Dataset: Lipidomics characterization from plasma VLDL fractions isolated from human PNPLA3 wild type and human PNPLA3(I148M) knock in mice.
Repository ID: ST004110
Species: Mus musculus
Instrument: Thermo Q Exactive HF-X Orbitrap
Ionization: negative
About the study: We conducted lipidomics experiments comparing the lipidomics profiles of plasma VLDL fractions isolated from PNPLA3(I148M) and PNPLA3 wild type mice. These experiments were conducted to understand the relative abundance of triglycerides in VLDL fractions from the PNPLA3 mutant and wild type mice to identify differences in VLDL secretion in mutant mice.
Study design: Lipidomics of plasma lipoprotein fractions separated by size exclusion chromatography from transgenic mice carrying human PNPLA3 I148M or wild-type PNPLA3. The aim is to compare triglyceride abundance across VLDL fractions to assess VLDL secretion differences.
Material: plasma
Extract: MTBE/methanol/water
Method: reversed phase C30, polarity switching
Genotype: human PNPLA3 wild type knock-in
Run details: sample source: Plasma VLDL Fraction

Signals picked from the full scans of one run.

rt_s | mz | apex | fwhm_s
1441 | 301.5248 | 8.8e4 | 10
1441 | 494.9706 | 8.7e4 | 5
1442 | 852.9643 | 1.2e5 | 56
1442 | 429.3576 | 1.0e5 | 15
1442 | 383.3535 | 9.5e4 | 16
1442 | 669.6295 | 8.8e4 | 11
1442 | 383.1187 | 7.4e4 | 8
1443 | 241.0946 | 1.0e5 | 30
1443 | 221.1543 | 9.5e4 | 25
1443 | 504.8773 | 6.6e4 | 7
1444 | 486.4236 | 2.0e5 | 119
1444 | 466.9446 | 9.7e4 | 31
1444 | 486.9521 | 9.7e4 | 17
1444 | 753.7249 | 9.3e4 | 12
1444 | 334.9977 | 9.3e4 | 14
1444 | 249.0229 | 7.9e4 | 5
1444 | 314.1090 | 1.2e5 | 71
1444 | 362.8762 | 8.7e4 | 9
1444 | 378.9187 | 8.6e4 | 16
1445 | 705.7150 | 9.7e4 | 10
1445 | 572.8219 | 7.0e4 | 10
1446 | 534.8671 | 7.8e4 | 8
1447 | 838.9484 | 1.3e5 | 31
1447 | 505.9036 | 7.4e4 | 11
1447 | 247.7946 | 7.0e4 | 6
1448 | 891.8747 | 1.9e5 | 119
1448 | 919.9062 | 1.4e5 | 76
1448 | 472.9362 | 1.2e5 | 35
1449 | 213.0991 | 1.0e5 | 25
1449 | 669.6295 | 9.9e4 | 8
1449 | 709.6744 | 9.9e4 | 6
1449 | 361.1487 | 8.9e4 | 5
1449 | 1029.8755 | 8.0e4 | 4
1450 | 553.5028 | 1.2e5 | 7
1450 | 691.6984 | 1.1e5 | 6
1450 | 333.9386 | 9.5e4 | 13
1450 | 246.1212 | 7.4e4 | 9
1450 | 213.0555 | 7.1e4 | 9
1451 | 765.7343 | 1.1e5 | 28
1451 | 200.9190 | 8.6e4 | 6
1451 | 735.7248 | 7.6e4 | 11
1451 | 442.8948 | 1.3e5 | 89
1451 | 247.0941 | 1.1e5 | 24
1451 | 245.9891 | 1.1e5 | 13
1451 | 504.8778 | 8.5e4 | 6
1451 | 239.1294 | 6.6e4 | 6
1451 | 468.8981 | 5.6e4 | 11
1452 | 224.9359 | 1.7e5 | 17
1452 | 613.5665 | 1.4e5 | 16
1452 | 458.3924 | 9.8e4 | 38
1453 | 243.1173 | 1.0e5 | 7
1453 | 793.7654 | 9.2e4 | 5
1453 | 371.1685 | 9.0e4 | 4
1453 | 215.1650 | 6.1e4 | 6
1454 | 249.2190 | 1.1e5 | 24
1454 | 384.9489 | 8.2e4 | 5
1454 | 300.1319 | 7.9e4 | 7
1455 | 814.6022 | 1.8e5 | 76
1455 | 273.1207 | 1.6e5 | 117
1455 | 621.6200 | 1.2e5 | 9
1455 | 793.6303 | 1.1e5 | 10
1455 | 484.4460 | 7.5e4 | 8
1455 | 325.0340 | 6.0e4 | 7
1456 | 496.4828 | 1.1e5 | 36
1456 | 510.4978 | 9.6e4 | 31
1456 | 204.9700 | 9.3e4 | 17
1456 | 584.8412 | 8.7e4 | 11
1456 | 497.4397 | 8.7e4 | 6
1457 | 651.6309 | 1.6e5 | 30
1457 | 623.5995 | 1.1e5 | 66
1458 | 525.4713 | 1.4e5 | 54
1458 | 262.1238 | 1.4e5 | 12
1458 | 427.1567 | 1.2e5 | 11
1458 | 378.9185 | 8.9e4 | 14
1458 | 635.6358 | 8.6e4 | 18
1458 | 737.5819 | 8.3e4 | 11
1458 | 292.0904 | 1.1e5 | 46
1458 | 544.9672 | 1.1e5 | 45
1458 | 522.9107 | 1.1e5 | 7
1458 | 244.1067 | 1.1e5 | 69
1459 | 375.1643 | 1.2e5 | 11
1459 | 467.9484 | 1.1e5 | 4
1459 | 300.9763 | 9.3e4 | 13
1459 | 753.7239 | 9.2e4 | 10
1459 | 572.8876 | 8.8e4 | 6
1459 | 470.9136 | 8.1e4 | 7
1460 | 607.6047 | 9.8e4 | 19
1460 | 444.9736 | 9.5e4 | 20
1460 | 229.9376 | 8.9e4 | 12
1461 | 383.3535 | 1.1e5 | 11
1461 | 497.4214 | 9.9e4 | 7
1461 | 654.6115 | 9.1e4 | 14
1462 | 510.8825 | 1.3e5 | 21
1462 | 265.1479 | 1.0e5 | 17
1462 | 508.8940 | 9.8e4 | 24
1462 | 361.1484 | 9.0e4 | 10
1462 | 237.0877 | 8.2e4 | 11
1463 | 385.9393 | 1.4e5 | 35
1463 | 579.5730 | 1.3e5 | 15
1463 | 440.4194 | 1.1e5 | 17
1463 | 241.0946 | 1.1e5 | 15
1463 | 276.1038 | 1.1e5 | 4
1463 | 506.8722 | 1.0e5 | 9
1463 | 538.5291 | 8.6e4 | 9
1464 | 243.0604 | 9.9e4 | 23
1465 | 798.6074 | 1.5e5 | 67
1465 | 248.8299 | 1.1e5 | 17
1465 | 247.7952 | 9.6e4 | 4
1465 | 341.1082 | 8.2e4 | 6
1465 | 239.1294 | 1.1e5 | 9
1465 | 246.1212 | 1.0e5 | 6
1465 | 494.9708 | 9.5e4 | 9
1466 | 490.8592 | 9.5e4 | 12
1466 | 553.5029 | 9.1e4 | 12
1467 | 762.6028 | 1.9e5 | 16
1467 | 247.0941 | 1.1e5 | 10
1467 | 331.1130 | 1.0e5 | 13
1467 | 736.5865 | 1.0e5 | 64
1467 | 204.9701 | 9.7e4 | 13
1468 | 588.8357 | 1.2e5 | 30
1468 | 593.5892 | 9.5e4 | 8
1468 | 229.1081 | 8.8e4 | 6
1468 | 208.0726 | 8.7e4 | 12
1469 | 467.9485 | 1.2e5 | 9
1469 | 384.9485 | 1.0e5 | 56
1469 | 201.1130 | 8.8e4 | 28
1469 | 215.1651 | 7.9e4 | 9
1469 | 421.9431 | 7.5e4 | 9
1470 | 454.4357 | 1.4e5 | 38
1470 | 262.0750 | 9.9e4 | 12
1470 | 384.0833 | 9.9e4 | 16
1470 | 484.4464 | 8.2e4 | 4
1471 | 225.8970 | 2.1e5 | 4
1471 | 371.9014 | 1.7e5 | 28
1471 | 367.9073 | 1.6e5 | 9
1471 | 250.9806 | 1.4e5 | 19
1471 | 542.8557 | 1.0e5 | 24
1471 | 456.8978 | 1.0e5 | 17
1471 | 439.8890 | 9.4e4 | 7
1471 | 403.1587 | 8.8e4 | 6
1471 | 524.5136 | 8.7e4 | 8
1472 | 253.0892 | 1.1e5 | 22
1472 | 709.6749 | 9.4e4 | 4
1472 | 221.1544 | 9.0e4 | 7
1472 | 429.3572 | 1.1e5 | 42
1472 | 333.9387 | 7.5e4 | 5
1472 | 429.1357 | 6.5e4 | 8
1473 | 572.8882 | 1.3e5 | 10
1473 | 852.9652 | 1.2e5 | 9
1473 | 378.9189 | 1.1e5 | 7
1473 | 521.9147 | 1.1e5 | 31
1474 | 621.6197 | 9.6e4 | 20
1474 | 202.9179 | 9.2e4 | 26
1475 | 468.4511 | 1.4e5 | 45
1475 | 682.6440 | 1.2e5 | 7
1475 | 727.6005 | 1.1e5 | 15
1475 | 492.8563 | 1.1e5 | 47
1476 | 570.8893 | 9.8e4 | 9
1476 | 394.9761 | 9.2e4 | 35
1477 | 737.7031 | 1.1e5 | 54
1477 | 522.9109 | 9.4e4 | 33
1477 | 400.1091 | 8.6e4 | 8
1478 | 300.9762 | 1.3e5 | 7
1478 | 287.0695 | 1.3e5 | 50
1478 | 427.1563 | 1.2e5 | 17
1478 | 264.9345 | 1.1e5 | 20
1478 | 838.9487 | 1.1e5 | 17
1478 | 227.1152 | 1.1e5 | 4
1478 | 331.1128 | 1.0e5 | 14
1479 | 793.6305 | 1.3e5 | 23
1479 | 269.1401 | 1.3e5 | 38
1479 | 507.8769 | 8.7e4 | 8
1479 | 301.5274 | 8.5e4 | 18
1479 | 246.9776 | 7.7e4 | 11
1479 | 315.1426 | 9.8e4 | 15
1479 | 765.7335 | 9.1e4 | 4
1479 | 485.1621 | 8.5e4 | 14
1479 | 239.1292 | 7.2e4 | 6
1480 | 224.9367 | 2.0e5 | 12
1480 | 386.1300 | 1.2e5 | 41
1480 | 375.1643 | 1.1e5 | 10
1480 | 230.0415 | 1.1e5 | 23
1480 | 514.9212 | 7.9e4 | 4
1480 | 282.0984 | 6.5e4 | 12
1481 | 497.4208 | 9.7e4 | 13
1482 | 508.8938 | 1.4e5 | 36
1482 | 494.8530 | 9.5e4 | 6
1483 | 654.6121 | 1.4e5 | 17
1483 | 440.4196 | 1.2e5 | 10
1483 | 725.6925 | 1.0e5 | 13
1483 | 484.4459 | 7.4e4 | 7
1484 | 258.1213 | 1.2e5 | 4
1484 | 313.0467 | 1.2e5 | 34
1484 | 249.1496 | 9.4e4 | 6
1484 | 607.6043 | 8.7e4 | 5
1484 | 570.8902 | 7.9e4 | 10
1485 | 310.9313 | 1.5e5 | 20
1485 | 472.4077 | 8.7e4 | 10
1485 | 362.8761 | 6.4e4 | 20
1486 | 713.6212 | 2.0e5 | 61
1486 | 358.0871 | 1.2e5 | 24
1486 | 579.5729 | 1.2e5 | 41
1486 | 586.8384 | 1.2e5 | 43
1486 | 315.0819 | 1.1e5 | 105
1486 | 241.1445 | 1.0e5 | 8
1486 | 304.1267 | 9.7e4 | 12
1486 | 470.9136 | 8.4e4 | 13
1486 | 460.8921 | 7.9e4 | 10
1487 | 472.9361 | 1.6e5 | 34
1488 | 301.5263 | 1.0e5 | 23
1488 | 250.9808 | 1.0e5 | 8
1488 | 384.0835 | 8.4e4 | 7
1488 | 508.8690 | 7.2e4 | 13
1489 | 247.0941 | 1.2e5 | 27
1489 | 241.0946 | 1.1e5 | 55
1489 | 262.0748 | 1.0e5 | 8
1490 | 276.1037 | 1.0e5 | 6
1491 | 224.9373 | 2.1e5 | 15
1491 | 456.8981 | 1.4e5 | 11
1491 | 248.7308 | 1.4e5 | 39
1491 | 262.9896 | 9.1e4 | 7
1491 | 208.0495 | 8.4e4 | 11
1491 | 345.9830 | 7.8e4 | 7
1492 | 426.9512 | 1.2e5 | 42
1492 | 669.6291 | 1.1e5 | 12
1492 | 496.4830 | 1.1e5 | 19
1492 | 920.9092 | 1.0e5 | 5
1493 | 250.1601 | 1.1e5 | 17
1493 | 553.5032 | 1.0e5 | 10
1493 | 707.6942 | 8.7e4 | 6
1493 | 542.8554 | 9.9e4 | 16
1493 | 679.6627 | 9.6e4 | 5
1493 | 753.7236 | 8.5e4 | 9
1494 | 793.6306 | 1.1e5 | 17
1494 | 247.7949 | 1.0e5 | 11
1494 | 578.8697 | 9.6e4 | 15
1494 | 249.2190 | 9.3e4 | 8
1495 | 243.0603 | 1.2e5 | 36
1495 | 736.5869 | 1.2e5 | 21
1495 | 621.6208 | 1.1e5 | 8
1495 | 253.0891 | 1.1e5 | 20
1495 | 399.9600 | 1.0e5 | 4
1495 | 510.4978 | 9.7e4 | 24
1495 | 467.9484 | 7.9e4 | 13
1496 | 358.0866 | 1.2e5 | 9
1496 | 386.1302 | 1.1e5 | 19
1496 | 426.4043 | 7.4e4 | 14
1497 | 458.8951 | 1.3e5 | 27
1497 | 588.8357 | 9.5e4 | 21
1497 | 317.9659 | 9.4e4 | 8
1497 | 440.4196 | 9.2e4 | 4
1497 | 331.1130 | 8.5e4 | 9
1497 | 246.1212 | 8.0e4 | 14
1498 | 836.8156 | 1.9e5 | 26
1498 | 682.6439 | 9.8e4 | 3
1498 | 221.1544 | 8.6e4 | 30
1499 | 213.0991 | 1.2e5 | 19
1499 | 635.6361 | 8.2e4 | 17
1499 | 727.6494 | 7.2e4 | 7
1500 | 250.9644 | 1.2e5 | 92
1500 | 892.8793 | 1.0e5 | 8
1501 | 414.1248 | 1.6e5 | 66
1501 | 838.9490 | 9.5e4 | 16
1501 | 677.6826 | 7.9e4 | 7
1502 | 613.5666 | 1.4e5 | 17
1502 | 641.5985 | 1.3e5 | 18
1502 | 249.1185 | 1.1e5 | 96
1502 | 482.4668 | 1.0e5 | 17
1502 | 697.6612 | 9.3e4 | 19
1502 | 200.9192 | 8.1e4 | 13
1503 | 249.1498 | 1.4e5 | 18
1503 | 426.9853 | 1.2e5 | 79
1503 | 300.9763 | 1.2e5 | 19
1503 | 651.6313 | 1.2e5 | 26
1503 | 315.1035 | 1.0e5 | 10
1503 | 375.1646 | 9.6e4 | 12
1503 | 384.0838 | 8.8e4 | 4
1503 | 201.1131 | 8.5e4 | 34
1504 | 542.4861 | 1.8e5 | 53
1504 | 514.9217 | 1.1e5 | 33
1504 | 466.9450 | 1.0e5 | 12
1504 | 208.0725 | 8.7e4 | 5
1504 | 378.9189 | 8.7e4 | 4
1505 | 300.0816 | 1.1e5 | 39
1505 | 492.8563 | 1.1e5 | 24
1505 | 244.1067 | 9.5e4 | 22
1505 | 462.3231 | 6.8e4 | 7
1506 | 765.7345 | 1.1e5 | 21
1506 | 669.6302 | 9.8e4 | 14
1506 | 524.5136 | 7.5e4 | 7
1506 | 229.9376 | 7.0e4 | 10
1507 | 383.3534 | 1.2e5 | 16
1507 | 257.1256 | 1.1e5 | 40
1507 | 356.9799 | 6.8e4 | 6
1507 | 286.1162 | 1.3e5 | 20
1507 | 525.4712 | 1.2e5 | 24
1507 | 494.8527 | 1.0e5 | 18
1507 | 472.9117 | 9.6e4 | 9
1507 | 400.9099 | 7.2e4 | 5
1508 | 737.7030 | 1.4e5 | 17
1508 | 262.0752 | 1.2e5 | 23
1508 | 521.9149 | 1.2e5 | 20
1508 | 265.1480 | 8.8e4 | 16
1508 | 484.4464 | 6.9e4 | 17
1509 | 248.9378 | 2.0e5 | 47
1509 | 248.8290 | 1.2e5 | 43
1509 | 212.9104 | 1.0e5 | 5
1509 | 892.8777 | 1.0e5 | 9
1510 | 224.9336 | 1.8e5 | 11
1511 | 762.6029 | 1.3e5 | 13
1511 | 497.4205 | 6.9e4 | 6
1512 | 713.6205 | 1.3e5 | 7
1512 | 249.2186 | 1.1e5 | 8
1512 | 467.9479 | 9.1e4 | 9
1512 | 358.0871 | 7.3e4 | 7
1513 | 919.9062 | 1.5e5 | 39
1513 | 623.5993 | 1.2e5 | 6
1513 | 269.1400 | 1.2e5 | 16
1513 | 594.9642 | 7.2e4 | 5
1513 | 247.0941 | 1.3e5 | 14
1513 | 593.5888 | 1.2e5 | 4
1513 | 456.8984 | 1.1e5 | 15
1513 | 793.6305 | 9.1e4 | 6
1514 | 250.9643 | 1.1e5 | 3
1514 | 510.8825 | 1.0e5 | 5
1514 | 510.4984 | 8.3e4 | 4
1514 | 725.6938 | 6.9e4 | 3
1515 | 273.1207 | 1.2e5 | 21
1515 | 736.5853 | 9.3e4 | 9
1515 | 384.0837 | 8.1e4 | 5
1516 | 224.9376 | 1.3e5 | 19
1516 | 213.0992 | 1.0e5 | 11
1516 | 344.0910 | 7.9e4 | 10
1517 | 570.8903 | 9.4e4 | 9
1517 | 385.1345 | 8.4e4 | 10
1517 | 355.1371 | 6.4e4 | 11
1518 | 838.9492 | 1.1e5 | 3
1518 | 442.8951 | 1.1e5 | 7
1519 | 278.1109 | 2.2e5 | 10
1519 | 253.0890 | 1.7e5 | 4
1519 | 313.1136 | 1.2e5 | 4
1519 | 219.1096 | 9.8e4 | 10
1519 | 231.0485 | 8.0e4 | 4
1519 | 402.8854 | 7.1e4 | 6
1520 | 258.1212 | 2.0e5 | 8
1520 | 356.1193 | 1.8e5 | 7
1520 | 385.1470 | 1.7e5 | 7
1520 | 311.0978 | 1.7e5 | 6
1520 | 792.8610 | 1.7e5 | 5
1520 | 304.1266 | 1.4e5 | 13
1520 | 229.1307 | 1.1e5 | 5
1520 | 373.1476 | 9.5e4 | 8
1520 | 275.1368 | 9.5e4 | 8
1520 | 606.8490 | 8.4e4 | 6
1520 | 334.8979 | 8.3e4 | 6
1520 | 245.1257 | 8.2e4 | 3
1520 | 401.9261 | 7.1e4 | 7
1520 | 411.1617 | 2.2e5 | 6
1520 | 344.1194 | 1.9e5 | 7
1520 | 333.1535 | 1.8e5 | 7
1520 | 341.1583 | 1.7e5 | 9
1520 | 301.1635 | 1.7e5 | 5
1520 | 381.1509 | 1.5e5 | 11
1520 | 425.1411 | 1.4e5 | 7
1520 | 276.1317 | 1.3e5 | 5
1520 | 315.1428 | 1.3e5 | 11
1520 | 507.8767 | 1.3e5 | 6
1520 | 257.1257 | 1.2e5 | 8
1520 | 363.8763 | 1.2e5 | 11
1520 | 363.0040 | 1.2e5 | 4
1520 | 246.1211 | 1.1e5 | 10
1520 | 318.1420 | 1.1e5 | 9
1520 | 287.1480 | 1.1e5 | 7
1520 | 345.1034 | 1.0e5 | 5
1520 | 202.9180 | 1.0e5 | 15
1520 | 467.9481 | 1.0e5 | 4
1520 | 413.1413 | 1.0e5 | 6
1520 | 317.1580 | 9.0e4 | 4
1520 | 270.1211 | 8.6e4 | 6
1520 | 243.0604 | 8.0e4 | 17
1520 | 262.1173 | 7.6e4 | 4
1521 | 724.8738 | 2.1e5 | 7
1521 | 357.1532 | 2.0e5 | 18
1521 | 332.9223 | 1.9e5 | 8
1521 | 272.1369 | 1.7e5 | 8
1521 | 229.9160 | 1.7e5 | 11
1521 | 347.1691 | 1.7e5 | 7
1521 | 264.9345 | 1.7e5 | 8
1521 | 429.1723 | 1.6e5 | 12
1521 | 385.1846 | 1.5e5 | 6
1521 | 468.8973 | 1.5e5 | 4
1521 | 325.1635 | 1.4e5 | 5
1521 | 441.1720 | 1.3e5 | 7
1521 | 259.1051 | 1.3e5 | 16
1521 | 439.2065 | 1.2e5 | 7
1521 | 582.8807 | 1.2e5 | 6
1521 | 200.9191 | 1.1e5 | 23
1521 | 349.1403 | 1.0e5 | 5
1521 | 383.1689 | 9.2e4 | 5
1521 | 328.9041 | 8.9e4 | 5
